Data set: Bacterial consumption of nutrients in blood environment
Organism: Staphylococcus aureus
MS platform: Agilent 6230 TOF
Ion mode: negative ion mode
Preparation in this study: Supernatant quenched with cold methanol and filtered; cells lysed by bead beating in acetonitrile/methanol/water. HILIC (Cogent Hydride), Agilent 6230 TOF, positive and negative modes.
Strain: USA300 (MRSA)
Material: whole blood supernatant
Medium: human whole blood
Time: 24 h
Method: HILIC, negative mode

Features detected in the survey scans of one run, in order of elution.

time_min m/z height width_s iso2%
17.54 454.864 8.5e3 28 -
17.54 468.869 6.3e3 10 -
17.54 524.831 6.0e3 4 -
17.56 450.856 6.1e3 46 -
17.56 548.838 5.9e3 15 -
17.57 252.929 7.3e3 16 -
17.57 460.862 6.8e3 49 -
17.59 335.930 8.6e3 70 -
17.59 206.960 8.0e3 72 -
17.59 200.937 6.0e3 19 -
17.61 362.933 9.4e3 15 -
17.61 306.924 7.3e3 8 -
17.62 534.859 8.1e3 43 -
17.62 236.946 7.5e3 23 -
17.64 446.871 7.7e3 21 -
17.66 1021.641 1.2e4 10 -
17.66 352.911 8.7e3 32 -
17.66 336.920 6.6e3 23 -
17.66 422.864 5.9e3 20 -
17.67 444.881 8.3e3 7 -
17.67 500.851 6.7e3 51 -
17.69 252.932 7.8e3 7 -
17.69 358.909 7.5e3 18 -
17.69 582.845 7.4e3 9 -
17.72 290.931 1.0e4 21 -
17.72 252.928 6.6e3 8 -
17.74 128.972 1.5e4 97 -
17.74 250.959 9.1e3 19 -
17.76 90.139 1.4e4 12 -
17.76 444.886 9.2e3 15 -
17.76 306.927 7.4e3 30 -
17.77 354.914 7.9e3 9 -
17.77 221.957 6.8e3 27 -
17.79 234.919 9.3e3 216 -
17.79 424.888 7.3e3 41 -
17.81 209.933 2.0e4 32 -
17.81 312.905 8.6e3 45 -
17.81 398.904 8.1e3 16 -
17.81 222.949 6.2e3 5 -
17.82 196.945 1.3e4 4 -
